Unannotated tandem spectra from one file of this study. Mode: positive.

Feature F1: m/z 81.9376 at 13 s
{"mz_array": [67.0436, 56.9633, 41.0400],
 "intensity_array": [100, 17, 35]}

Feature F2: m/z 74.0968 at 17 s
{"mz_array": [59.0450, 58.0418, 58.0271, 56.9348, 56.0485, 50.1438, 49.9878, 46.0650, 44.9915, 44.0504],
 "intensity_array": [17, 3, 17, 12, 5, 3, 100, 31, 3, 7]}

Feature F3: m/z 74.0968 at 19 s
{"mz_array": [74.0960, 57.0552, 49.9879, 46.0654, 44.0497, 41.0244],
 "intensity_array": [25, 13, 100, 67, 60, 10]}

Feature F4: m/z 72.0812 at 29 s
{"mz_array": [55.9351, 55.0188, 44.0505, 43.9522, 42.0334],
 "intensity_array": [21, 7, 100, 5, 5]}

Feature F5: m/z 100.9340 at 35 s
{"mz_array": [72.9372, 56.9423, 55.9348, 55.0545, 44.9920, 44.0502],
 "intensity_array": [100, 2, 25, 2, 3, 10]}

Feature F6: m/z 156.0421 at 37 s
{"mz_array": [112.0947, 112.0540, 111.9077, 110.0976, 96.9346, 83.9309, 82.9425, 67.9367, 58.0269, 52.9462, 51.9392],
 "intensity_array": [2, 65, 59, 40, 12, 100, 88, 12, 90, 52, 29]}

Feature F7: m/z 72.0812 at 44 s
{"mz_array": [72.0801, 57.5026, 56.2671, 55.9573, 55.9361, 44.0501, 42.0353, 40.0947],
 "intensity_array": [36, 3, 3, 20, 36, 100, 19, 9]}

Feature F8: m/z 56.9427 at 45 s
{"mz_array": [56.9424, 42.0351],
 "intensity_array": [100, 15]}

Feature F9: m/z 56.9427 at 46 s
{"mz_array": [56.9424, 42.0337],
 "intensity_array": [100, 3]}

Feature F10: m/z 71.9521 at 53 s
{"mz_array": [71.9520, 57.0579, 56.9653, 55.9575, 53.9654, 44.0514, 43.0422, 42.0340, 40.0475],
 "intensity_array": [100, 1, 1, 7, 1, 5, 1, 2, 1]}

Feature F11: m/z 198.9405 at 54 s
{"mz_array": [124.9408, 108.0108, 84.9600, 40.9702],
 "intensity_array": [11, 5, 100, 12]}

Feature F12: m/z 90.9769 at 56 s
{"mz_array": [50.0698, 49.9886, 46.9870],
 "intensity_array": [7, 85, 100]}

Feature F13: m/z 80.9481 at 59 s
{"mz_array": [80.9475, 56.1416, 56.1213, 56.0929, 56.0678],
 "intensity_array": [79, 3, 5, 27, 100]}

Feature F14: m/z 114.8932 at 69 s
{"mz_array": [72.0416, 58.9536, 44.0504, 40.9623],
 "intensity_array": [9, 23, 100, 98]}

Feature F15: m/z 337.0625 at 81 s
{"mz_array": [337.0623, 293.0720, 280.0595, 279.0572, 278.0466, 261.0465, 247.0644, 235.0673, 233.0509, 221.0510, 217.0560, 205.0281, 204.0247, 203.0764, 191.0774, 190.0093, 189.0606, 182.0426, 178.0087, 175.0455, 160.0351, 146.0186, 138.0525, 134.0191, 132.0034, 103.9856, 72.0806, 62.9822],
 "intensity_array": [100, 3, 1, 27, 1, 3, 6, 3, 7, 2, 7, 1, 44, 25, 1, 1, 1, 2, 5, 7, 4, 8, 10, 1, 15, 2, 1, 2]}

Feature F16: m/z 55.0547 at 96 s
{"mz_array": [53.0388, 51.2432, 40.0304],
 "intensity_array": [100, 10, 20]}

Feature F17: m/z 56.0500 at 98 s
{"mz_array": [56.0496, 41.0494, 41.0263, 40.2045],
 "intensity_array": [62, 2, 100, 5]}

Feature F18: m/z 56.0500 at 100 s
{"mz_array": [56.0494, 41.0267],
 "intensity_array": [100, 92]}

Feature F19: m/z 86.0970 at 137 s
{"mz_array": [71.0645, 70.0570, 69.0618, 58.0575, 57.0499, 56.0420, 44.0431, 43.0350, 42.0272, 41.0322],
 "intensity_array": [3, 8, 6, 5, 75, 61, 100, 3, 18, 62]}

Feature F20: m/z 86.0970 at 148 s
{"mz_array": [70.0617, 69.0669, 58.0624, 57.0546, 56.0467, 44.0474, 43.0520, 42.0315, 41.0364],
 "intensity_array": [4, 3, 3, 33, 28, 100, 65, 7, 81]}

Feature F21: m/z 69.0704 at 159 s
{"mz_array": [51.0241, 43.0560, 42.0342, 41.0389, 40.9868],
 "intensity_array": [4, 2, 14, 100, 3]}

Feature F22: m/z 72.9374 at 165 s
{"mz_array": [72.9370, 58.0405, 57.1565, 57.0586, 56.9648, 56.0487, 55.9345, 55.0549, 53.0411, 45.0341, 44.9799, 44.0499, 43.0179, 42.9999, 41.0264],
 "intensity_array": [100, 7, 3, 2, 14, 2, 74, 6, 2, 6, 9, 8, 7, 5, 3]}

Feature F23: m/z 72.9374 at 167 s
{"mz_array": [72.9376, 58.0418, 57.0584, 56.9643, 55.9350, 55.0551, 45.0532, 45.0336, 44.9974, 44.0487, 43.0186, 41.0133],
 "intensity_array": [100, 2, 12, 2, 67, 7, 3, 3, 4, 2, 2, 5]}

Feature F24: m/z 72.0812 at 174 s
{"mz_array": [72.0810, 57.0585, 56.0493, 55.0542, 44.1665, 44.0503, 42.0350, 41.0400],
 "intensity_array": [28, 100, 18, 88, 3, 64, 31, 3]}

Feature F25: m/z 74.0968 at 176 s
{"mz_array": [74.0968, 59.0716, 57.0336, 49.9885, 46.1723, 46.0697, 43.0437, 43.0181, 42.0352],
 "intensity_array": [40, 69, 13, 100, 3, 3, 5, 94, 47]}

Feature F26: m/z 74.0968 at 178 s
{"mz_array": [74.0960, 57.0333, 50.1193, 50.0121, 49.9885, 46.5090, 46.1055, 46.0660, 44.0497],
 "intensity_array": [71, 7, 15, 4, 100, 57, 8, 35, 25]}

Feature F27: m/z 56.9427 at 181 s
{"mz_array": [56.9413, 42.0338, 41.0267],
 "intensity_array": [100, 7, 35]}

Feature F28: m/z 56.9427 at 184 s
{"mz_array": [56.9419, 42.0330],
 "intensity_array": [100, 12]}

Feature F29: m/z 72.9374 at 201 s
{"mz_array": [72.9371, 56.0537, 55.9347, 55.0550, 44.9799],
 "intensity_array": [100, 4, 89, 5, 28]}

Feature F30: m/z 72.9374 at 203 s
{"mz_array": [72.9374, 60.9735, 57.0566, 56.0495, 55.9346, 55.0551, 46.9962, 44.9919, 44.9794, 44.0495, 43.0179],
 "intensity_array": [100, 7, 6, 4, 81, 5, 2, 6, 17, 4, 2]}

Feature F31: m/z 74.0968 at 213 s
{"mz_array": [74.0929, 56.9336, 50.0160, 49.9884, 46.0649, 44.9788, 43.0185],
 "intensity_array": [17, 4, 4, 100, 16, 21, 23]}

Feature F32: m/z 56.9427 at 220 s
{"mz_array": [56.9427, 42.0331, 41.0274],
 "intensity_array": [100, 21, 6]}

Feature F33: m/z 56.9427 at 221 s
{"mz_array": [56.9426, 55.0406, 42.0330, 41.0381, 40.0198],
 "intensity_array": [100, 7, 3, 4, 2]}

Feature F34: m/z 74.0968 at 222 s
{"mz_array": [56.9341, 49.9869, 46.5090, 46.0655, 44.9796, 41.9586],
 "intensity_array": [54, 35, 43, 100, 13, 17]}

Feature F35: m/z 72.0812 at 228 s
{"mz_array": [72.0805, 57.0586, 56.0797, 56.0503, 55.9570, 55.9348, 55.0537, 53.0384, 44.1879, 44.0503, 43.4537, 42.0350],
 "intensity_array": [5, 100, 2, 43, 51, 69, 36, 11, 8, 90, 12, 15]}

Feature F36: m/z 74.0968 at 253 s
{"mz_array": [74.0960, 56.9353, 56.0506, 49.9882, 46.2056, 46.0649, 44.9971, 40.9878],
 "intensity_array": [63, 37, 30, 11, 10, 54, 31, 100]}

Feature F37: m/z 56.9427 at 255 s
{"mz_array": [57.0773, 57.0461, 56.9649, 56.9424, 56.0501, 55.9349],
 "intensity_array": [1, 2, 52, 16, 20, 100]}

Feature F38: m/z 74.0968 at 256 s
{"mz_array": [74.0952, 56.9413, 56.0488, 49.9890, 46.0660, 42.0338, 41.9585],
 "intensity_array": [19, 26, 15, 31, 100, 35, 9]}

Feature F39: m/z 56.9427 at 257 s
{"mz_array": [56.9427, 42.9539, 41.0269],
 "intensity_array": [100, 6, 13]}

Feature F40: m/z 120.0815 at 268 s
{"mz_array": [120.0799, 103.0536, 102.0454, 93.0690, 91.0536, 77.0380, 51.0226, 42.0337],
 "intensity_array": [20, 100, 2, 7, 20, 56, 3, 3]}

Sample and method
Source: Homo sapiens
Instrument: 6545 Q-TOF LC/MS
Run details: dose: 05 uL injection
Project: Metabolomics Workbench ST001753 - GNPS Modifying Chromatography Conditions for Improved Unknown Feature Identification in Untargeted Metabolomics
